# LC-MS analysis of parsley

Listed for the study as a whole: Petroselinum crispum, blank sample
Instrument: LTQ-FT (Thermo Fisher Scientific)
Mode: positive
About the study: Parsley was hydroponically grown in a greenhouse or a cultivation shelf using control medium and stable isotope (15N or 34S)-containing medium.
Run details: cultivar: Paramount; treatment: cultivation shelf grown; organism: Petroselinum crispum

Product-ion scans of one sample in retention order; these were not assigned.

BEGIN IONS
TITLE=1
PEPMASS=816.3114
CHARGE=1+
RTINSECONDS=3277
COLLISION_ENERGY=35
798.5106 100
687.3640 17
797.5394 17
669.4832 15
686.3542 10
668.4529 6
780.4053 5
651.4964 5
685.7215 2
741.4707 2
650.3625 2
779.3763 2
667.5031 1
612.2935 1
611.3403 1
277.2175 1
722.4259 1
END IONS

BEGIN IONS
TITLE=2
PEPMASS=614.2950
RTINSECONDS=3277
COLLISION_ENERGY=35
595.3665 100
596.4133 55
467.3758 27
579.4147 24
582.3466 23
564.3854 17
561.2119 16
485.2274 16
453.1902 16
581.6984 14
539.3802 12
463.3528 12
580.4895 12
577.4570 12
435.3909 12
604.9283 11
483.5136 10
369.1745 9
453.8320 9
555.6150 9
578.3017 8
449.3217 8
602.1929 6
538.4238 6
387.2158 6
496.9539 5
552.7563 5
586.3646 5
487.9811 5
461.0971 5
427.3389 5
537.0903 5
482.5760 5
436.3287 5
562.2320 5
413.1749 5
END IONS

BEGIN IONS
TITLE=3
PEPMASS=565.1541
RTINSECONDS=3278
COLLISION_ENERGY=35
271.1520 100
433.2444 49
547.3619 9
546.4521 8
435.2584 6
403.1854 5
504.4319 3
548.4244 3
436.2676 3
521.1781 2
505.4243 2
417.1487 2
529.2941 2
418.3054 1
419.3161 1
END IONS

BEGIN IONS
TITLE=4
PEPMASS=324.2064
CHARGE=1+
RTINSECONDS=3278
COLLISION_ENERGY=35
268.1764 100
212.1665 3
END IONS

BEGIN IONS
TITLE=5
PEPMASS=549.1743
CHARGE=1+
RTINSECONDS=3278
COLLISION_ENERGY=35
531.2548 100
513.3376 26
499.2493 20
530.5850 12
343.0861 12
503.1724 11
387.0499 10
517.2459 9
487.2806 9
299.0615 7
483.4850 7
495.0730 7
481.3544 6
369.1949 6
501.2530 5
532.4705 5
505.3842 5
215.1580 5
297.1004 4
301.1863 4
475.4706 4
463.4042 3
445.4508 3
519.1235 3
469.3416 3
453.3181 3
401.2823 3
459.3286 2
402.3896 2
285.0781 2
484.8856 2
504.4584 2
511.1916 2
516.5201 2
416.8260 2
514.2684 2
END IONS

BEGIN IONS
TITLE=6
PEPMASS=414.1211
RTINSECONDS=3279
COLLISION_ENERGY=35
396.1326 100
368.0746 20
240.9587 13
207.0905 9
378.0732 8
350.2693 7
208.1011 7
328.1860 4
265.2172 4
352.3343 3
190.0011 2
189.1891 2
282.2090 2
174.0834 1
404.3418 1
END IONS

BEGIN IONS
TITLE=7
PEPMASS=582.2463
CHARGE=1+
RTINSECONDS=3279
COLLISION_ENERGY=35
435.1821 100
564.3214 31
427.2171 21
507.3209 18
453.3284 16
417.3021 16
563.5140 13
409.2745 11
452.4432 10
274.1745 8
295.0444 7
546.3382 6
389.3015 6
350.2537 5
273.2636 4
428.2635 3
308.1662 3
565.4487 3
519.0352 2
314.2642 2
470.6710 2
451.3867 2
573.3094 2
179.0181 2
399.3201 2
544.9572 1
537.3626 1
424.9303 1
547.1973 1
489.2849 1
294.1505 1
572.5079 1
END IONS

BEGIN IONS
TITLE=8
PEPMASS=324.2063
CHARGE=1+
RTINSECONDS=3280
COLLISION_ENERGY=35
268.1782 100
212.0771 3
306.1390 1
END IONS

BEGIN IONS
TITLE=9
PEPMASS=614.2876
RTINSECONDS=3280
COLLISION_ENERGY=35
595.4277 100
596.4501 90
582.3806 41
579.3212 24
467.1633 24
564.4548 17
558.5397 15
485.4443 15
561.4055 14
563.4639 13
562.3201 12
524.2337 11
538.9783 11
435.2001 10
569.0602 9
592.7187 9
605.3889 8
599.9289 8
483.9372 7
601.5910 7
578.2977 7
594.7523 7
479.8715 6
357.7295 6
449.9662 6
453.0729 6
326.7522 5
560.4899 5
604.3440 5
546.5726 5
553.6185 5
580.3366 4
341.3312 4
484.8079 4
289.2999 4
365.1369 4
END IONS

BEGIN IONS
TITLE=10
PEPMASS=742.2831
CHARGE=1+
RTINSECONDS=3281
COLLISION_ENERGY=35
724.2927 100
706.3509 32
595.4175 15
577.4341 6
612.2668 5
613.2797 4
546.4599 4
417.2720 4
710.4075 3
688.4386 2
594.3575 2
649.3224 2
666.4315 2
435.2910 2
631.7098 1
496.2056 1
507.2908 1
416.3388 1
END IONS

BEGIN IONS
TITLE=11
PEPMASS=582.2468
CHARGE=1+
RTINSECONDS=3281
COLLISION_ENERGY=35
435.1937 100
564.3325 22
453.2842 19
427.2560 16
507.2159 15
417.2370 14
295.2121 7
563.4893 7
546.2674 6
452.3779 6
274.1787 5
409.2648 5
389.2823 5
350.3181 5
273.2370 3
428.3011 3
179.1136 2
519.2939 2
199.1298 2
471.4515 2
403.3900 2
399.3295 2
522.4146 2
565.3481 2
537.3932 2
332.2248 2
314.2335 1
545.0914 1
390.2477 1
291.1351 1
535.1320 1
451.1772 1
410.3798 1
386.1607 1
END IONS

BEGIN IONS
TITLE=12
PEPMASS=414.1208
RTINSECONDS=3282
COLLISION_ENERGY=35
396.1002 100
368.0960 19
241.0145 16
207.1049 11
208.1077 8
378.1291 8
350.3240 5
265.1563 5
328.1969 4
189.9921 2
282.2132 2
162.0143 2
189.1564 2
352.2855 1
174.0084 1
END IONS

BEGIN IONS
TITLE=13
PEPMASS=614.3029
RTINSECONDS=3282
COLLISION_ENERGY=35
596.3732 100
595.4799 78
577.5111 26
563.3129 22
582.3788 19
467.3380 19
581.5397 17
485.3828 17
579.4328 16
564.4726 15
449.4858 14
560.9094 14
489.4121 13
605.0424 11
539.3576 10
511.2935 10
453.3361 9
458.0863 8
569.4082 8
553.8884 8
570.5165 8
552.6264 7
540.4587 7
534.7619 7
479.3904 7
578.3839 7
308.3469 6
580.4510 6
325.2812 6
469.0807 5
428.3484 5
444.7695 5
438.4706 5
484.0173 5
568.0128 5
452.6739 5
END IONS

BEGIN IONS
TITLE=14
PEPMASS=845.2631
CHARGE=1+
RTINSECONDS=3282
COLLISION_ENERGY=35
715.5152 100
716.4392 49
519.1786 45
826.3349 44
827.6350 38
783.2640 32
827.0346 29
548.9988 28
520.4382 27
733.3244 27
785.6765 26
812.3725 25
697.5741 25
748.9695 24
668.0308 22
308.0016 21
343.2236 21
793.7270 21
670.0153 19
781.8362 18
662.4875 18
801.0809 18
787.5590 16
291.1828 15
790.6909 13
541.2475 13
768.5818 13
687.5305 13
576.3755 13
656.9809 12
760.9282 11
642.5449 11
665.4038 10
808.1553 10
661.5441 10
828.4320 10
END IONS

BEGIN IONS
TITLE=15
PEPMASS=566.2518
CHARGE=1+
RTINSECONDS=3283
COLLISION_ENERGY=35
388.3163 100
271.0811 6
548.3948 4
272.1608 3
491.3519 2
433.1046 2
434.0491 2
370.3745 2
547.5074 2
509.4774 1
422.3802 1
END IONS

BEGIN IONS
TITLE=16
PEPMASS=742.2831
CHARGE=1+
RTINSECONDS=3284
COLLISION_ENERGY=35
724.3978 100
706.4675 33
595.4603 27
723.7466 25
612.3495 12
710.4039 9
613.3912 8
577.3234 7
594.6080 6
417.2803 4
415.2328 3
649.4549 3
631.4640 3
416.3376 3
546.2494 2
563.2504 2
581.2332 2
549.4721 2
576.4358 2
698.5197 2
705.3311 2
725.4492 2
449.2638 2
281.1735 2
624.5449 2
593.3436 2
541.3661 2
666.4406 2
514.1141 1
270.2776 1
667.2982 1
525.1983 1
509.2470 1
575.6866 1
437.3758 1
448.2865 1
END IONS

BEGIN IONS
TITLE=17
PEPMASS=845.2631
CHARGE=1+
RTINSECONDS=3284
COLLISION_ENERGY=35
826.5997 100
519.1699 63
343.4038 30
716.1380 30
801.3943 28
715.2724 24
808.4152 24
777.8770 23
271.1464 20
697.0298 20
427.2355 20
813.4329 18
795.6746 17
530.9382 17
588.9431 16
698.1943 16
751.4622 15
549.4905 14
754.7346 14
308.0131 13
698.9028 13
801.9998 12
625.5292 12
650.9664 12
814.9280 12
711.5397 11
759.5204 11
665.5068 11
807.0196 11
827.5267 10
814.3031 10
453.3836 10
812.4210 10
594.3110 10
505.3005 9
675.5518 9
END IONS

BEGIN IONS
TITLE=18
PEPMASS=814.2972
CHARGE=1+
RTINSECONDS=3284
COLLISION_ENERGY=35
685.3076 100
796.4090 72
667.3527 56
686.2987 39
668.3099 33
797.4714 33
610.2430 16
739.2686 13
650.4581 10
593.2708 8
611.1964 7
592.3155 6
649.4019 6
721.2962 5
778.4526 4
651.4088 4
564.2857 3
740.4420 3
722.3975 2
565.2945 2
575.3201 2
779.4393 2
574.4096 2
302.0704 2
435.3463 2
546.5212 2
506.3872 1
576.4417 1
377.1557 1
541.2648 1
598.5082 1
END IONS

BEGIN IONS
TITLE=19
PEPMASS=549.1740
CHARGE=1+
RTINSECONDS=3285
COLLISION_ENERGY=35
531.2148 100
513.3776 23
499.2568 13
297.2725 8
301.2010 8
514.4636 8
517.1864 8
369.2448 7
386.9158 7
481.3487 7
455.2781 7
505.2869 7
487.3021 7
215.0328 6
343.1094 6
463.0967 6
327.2232 6
532.3386 6
503.4560 6
471.1369 5
299.2578 5
485.3688 5
521.3780 5
483.3251 4
257.2202 4
259.1969 3
419.3169 3
391.2932 3
459.0583 3
201.1337 3
516.3682 3
495.3008 3
466.4475 3
187.0129 2
401.2844 2
351.2598 2
END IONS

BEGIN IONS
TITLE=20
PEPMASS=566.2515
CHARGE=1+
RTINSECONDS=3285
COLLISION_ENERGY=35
388.3123 100
548.3481 4
491.3198 3
271.0650 2
370.3411 2
509.4166 2
272.1965 1
END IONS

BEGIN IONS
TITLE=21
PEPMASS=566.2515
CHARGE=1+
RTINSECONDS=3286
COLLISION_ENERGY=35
388.2947 100
389.2769 26
548.3586 3
370.3661 2
509.3607 2
491.2521 2
549.3680 1
END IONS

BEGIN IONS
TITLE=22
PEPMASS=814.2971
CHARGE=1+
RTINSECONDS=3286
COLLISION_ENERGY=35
685.3271 100
667.3559 59
796.3924 59
686.4138 26
797.4338 24
668.3768 19
610.2580 14
592.2613 8
739.3625 8
650.3635 7
564.2783 5
593.3324 5
721.2878 4
611.3818 4
649.4144 3
740.3904 3
435.3115 2
575.4349 2
541.2697 2
778.2745 2
651.4364 2
722.4305 2
574.4379 2
565.4203 1
594.2132 1
257.2510 1
779.3555 1
END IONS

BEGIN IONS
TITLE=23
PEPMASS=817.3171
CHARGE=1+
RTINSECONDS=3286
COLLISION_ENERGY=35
798.3989 100
799.4012 51
687.3950 26
669.3865 19
670.3582 10
688.4036 10
686.6604 5
780.5196 5
781.4827 3
612.1235 3
651.4273 3
668.4106 2
594.3154 2
723.4766 2
741.3970 2
652.3199 2
271.0522 2
773.3049 1
519.2548 1
584.3021 1
566.4138 1
595.3452 1
437.4634 1
END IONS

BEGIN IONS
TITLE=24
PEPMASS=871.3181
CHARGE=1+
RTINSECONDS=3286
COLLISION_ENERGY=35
724.4691 100
742.3063 61
853.4819 36
595.3227 21
613.2635 15
435.2510 11
852.5784 11
417.3449 10
564.2986 8
835.3889 7
741.6369 7
815.5084 5
796.5004 4
827.7878 3
705.5846 3
778.2745 3
826.8962 3
667.1703 3
502.3829 3
698.1910 3
649.1962 3
809.6155 2
577.3417 2
680.4483 2
652.2070 2
697.4381 2
714.6810 2
832.3232 2
566.4149 2
549.5513 2
395.2079 1
706.5140 1
740.2153 1
725.3330 1
464.9038 1
662.3724 1
END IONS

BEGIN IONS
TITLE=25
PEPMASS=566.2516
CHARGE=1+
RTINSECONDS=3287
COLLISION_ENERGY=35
388.3265 100
389.3216 30
548.3792 3
370.3604 2
509.3412 1
491.4011 1
422.3517 1
549.4868 1
END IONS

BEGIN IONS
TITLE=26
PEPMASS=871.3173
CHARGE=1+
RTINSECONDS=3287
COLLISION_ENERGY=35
724.3693 100
742.2709 78
853.4526 29
613.3145 27
595.3840 21
852.7320 15
564.4558 13
435.3170 9
417.2360 5
827.4365 5
667.3851 4
809.5781 4
796.0776 3
706.4902 3
577.3218 2
562.2490 2
722.2994 2
546.4155 2
698.2319 2
473.3137 2
680.9590 1
364.7794 1
830.9950 1
563.4141 1
502.2501 1
451.0405 1
291.2242 1
436.3411 1
598.2426 1
708.2725 1
796.7293 1
826.5355 1
778.6872 1
846.5115 1
558.4792 1
740.4161 1
END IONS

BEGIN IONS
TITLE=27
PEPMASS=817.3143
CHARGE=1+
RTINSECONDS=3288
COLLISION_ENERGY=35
798.4271 100
799.3820 53
687.3734 27
669.3522 19
688.3958 11
670.4717 10
686.7512 6
780.4156 5
612.1165 3
741.2632 3
594.2708 3
651.4064 2
781.6190 2
613.2106 2
652.3565 2
584.3946 2
519.2475 2
271.1888 2
723.4666 1
595.3707 1
668.4164 1
END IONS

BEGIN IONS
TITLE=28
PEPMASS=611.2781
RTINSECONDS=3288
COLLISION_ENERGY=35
561.3772 100
593.4136 54
579.5295 25
575.3510 8
447.2095 7
592.4496 6
339.1978 5
578.9032 5
465.3051 4
543.3458 2
521.2182 2
577.5173 2
479.2747 2
567.5187 2
533.1351 1
529.5339 1
365.3333 1
254.2254 1
544.3839 1
594.2989 1
337.2607 1
END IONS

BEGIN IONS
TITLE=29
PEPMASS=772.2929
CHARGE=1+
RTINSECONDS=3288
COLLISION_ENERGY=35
754.2834 100
643.2859 72
736.2521 63
625.3547 57
607.2864 30
611.3530 23
718.2786 18
753.6683 15
341.1753 15
740.4033 10
589.4359 9
722.3874 9
697.3354 9
593.4917 8
575.4221 8
504.4252 7
661.2679 7
643.8878 7
686.4803 6
694.1616 6
728.5373 5
447.3963 5
619.3715 5
742.2182 4
457.0979 4
743.8279 4
464.9155 4
672.8965 3
540.4477 3
421.3798 3
679.2826 3
563.9134 3
547.1279 3
698.6630 3
351.2176 3
429.4179 3
END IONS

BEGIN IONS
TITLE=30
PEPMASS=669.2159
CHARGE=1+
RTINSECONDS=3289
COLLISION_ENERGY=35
650.6677 100
651.4710 59
323.1564 58
491.2568 49
632.1980 35
341.2659 35
612.4069 33
625.4370 29
521.7146 23
659.4300 23
630.7225 21
321.2336 20
380.3270 20
594.2741 19
609.5650 19
339.3395 19
515.4200 16
525.3850 14
482.9798 14
286.1616 13
507.3760 13
579.2562 12
308.8803 12
633.5360 12
463.5396 12
278.1949 12
624.4882 12
523.2973 11
396.3727 11
356.9592 11
493.1690 11
635.6489 11
382.1744 11
553.4086 11
606.3520 11
290.2563 11
END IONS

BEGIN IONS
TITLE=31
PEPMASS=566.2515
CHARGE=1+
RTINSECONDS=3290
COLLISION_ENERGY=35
389.3478 100
388.3176 49
390.3330 17
549.3097 5
550.4010 2
492.3903 2
423.2692 2
510.3950 2
371.4073 2
END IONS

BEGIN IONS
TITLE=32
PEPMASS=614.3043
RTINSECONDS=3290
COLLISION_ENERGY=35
596.3795 100
595.5363 54
563.4685 41
581.3474 21
582.3409 12
467.3615 9
449.2839 9
577.6586 9
564.4521 8
441.3539 7
485.2584 6
435.9368 6
539.4077 6
562.3825 6
507.2950 6
568.1456 5
597.3582 5
453.3690 5
561.4833 4
570.3511 4
307.1363 4
325.2810 3
448.1959 3
403.3855 3
586.9869 3
573.0845 3
528.2184 3
578.5201 3
232.9626 3
436.6759 3
584.2874 3
463.2369 2
520.4525 2
289.2280 2
486.3389 2
323.2959 2
END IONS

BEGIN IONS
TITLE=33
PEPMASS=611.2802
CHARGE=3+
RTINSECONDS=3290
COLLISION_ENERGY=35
561.3362 100
593.4802 50
579.3619 25
447.3101 8
592.7001 7
575.4919 6
543.3297 6
339.2131 3
465.3417 2
521.3724 1
577.3682 1
479.5281 1
515.7100 1
567.2501 1
539.3486 1
END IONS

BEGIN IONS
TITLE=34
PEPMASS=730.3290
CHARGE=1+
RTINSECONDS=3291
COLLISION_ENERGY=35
712.5015 100
694.4010 23
437.3873 18
455.3409 15
695.3549 15
655.5778 7
277.3249 6
620.4108 5
473.1387 4
419.2700 4
257.0525 4
637.4181 4
676.2434 3
436.7537 3
214.9911 2
713.5482 2
231.2381 2
457.2917 1
584.3439 1
583.4841 1
END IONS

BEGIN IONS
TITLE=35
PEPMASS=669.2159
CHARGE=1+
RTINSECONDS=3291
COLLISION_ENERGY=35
650.7271 100
651.4426 52
323.1208 52
491.3506 47
633.2969 29
380.2808 28
623.8065 27
579.2892 25
341.2482 25
501.3241 22
603.1118 22
641.8320 22
620.1561 21
562.2448 20
291.2633 18
459.3798 17
362.2251 17
606.4952 16
540.0474 15
538.3643 15
463.4330 15
612.1788 14
564.3609 14
460.7543 14
522.2403 13
521.4009 13
367.3280 12
227.1820 12
217.0997 12
489.3317 12
338.7725 12
629.6863 12
479.8086 12
357.1649 11
332.3019 11
607.7472 10
END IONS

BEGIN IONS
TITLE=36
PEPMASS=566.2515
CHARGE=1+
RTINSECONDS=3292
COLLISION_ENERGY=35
389.2923 100
388.3301 51
390.3091 19
549.3748 3
550.3804 3
492.3122 2
510.3518 2
371.4012 2
370.3200 1
END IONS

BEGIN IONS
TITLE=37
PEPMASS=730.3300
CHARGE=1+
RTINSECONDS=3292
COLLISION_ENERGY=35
712.3935 100
437.2543 24
694.4897 18
455.2295 14
695.4201 12
277.1711 7
655.5281 5
472.9999 5
257.0998 4
637.5193 3
419.1523 3
620.4656 3
231.0851 3
677.3004 2
619.3770 2
713.1182 2
215.0300 2
309.2452 2
584.5242 1
693.8830 1
583.7203 1
END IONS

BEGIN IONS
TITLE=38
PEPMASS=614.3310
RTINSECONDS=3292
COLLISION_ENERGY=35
596.4426 100
595.4336 44
564.3216 39
563.3478 35
467.2141 26
582.3530 14
561.4661 13
581.3329 12
449.2587 11
604.7325 9
578.3115 8
539.0811 7
485.2927 7
580.4179 7
489.1762 6
257.1774 6
597.6126 5
551.3222 5
317.1358 5
570.8895 5
520.2997 5
415.3541 4
481.3386 4
544.8808 4
568.1555 4
598.7611 4
542.4109 4
555.3520 4
577.2354 3
453.2740 3
475.7921 3
435.4398 3
380.7089 3
521.4310 3
548.9828 3
562.6140 3
END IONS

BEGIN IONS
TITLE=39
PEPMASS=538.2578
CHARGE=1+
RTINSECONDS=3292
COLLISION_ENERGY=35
520.3953 100
519.7463 30
384.2036 29
422.3840 15
409.3207 7
528.9433 6
521.4241 5
383.4459 4
506.3472 3
451.2993 3
502.5981 3
500.9825 3
437.3750 3
423.2944 3
494.5529 3
463.3359 2
473.1380 2
365.1501 2
360.2961 2
334.0793 2
392.2134 1
477.8242 1
362.6782 1
511.1787 1
407.3414 1
310.2041 1
507.3279 1
296.2378 1
441.8082 1
366.2668 1
END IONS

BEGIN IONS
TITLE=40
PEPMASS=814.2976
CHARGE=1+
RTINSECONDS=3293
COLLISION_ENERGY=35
685.2939 100
667.3441 66
796.3647 66
610.3326 19
592.3237 8
739.3727 7
649.5983 5
650.3828 4
564.4662 4
721.5838 4
435.3105 3
778.4156 3
668.3189 3
593.3291 3
720.9804 2
291.2580 1
302.1714 1
506.2397 1
574.2879 1
575.2567 1
377.2495 1
507.2772 1
END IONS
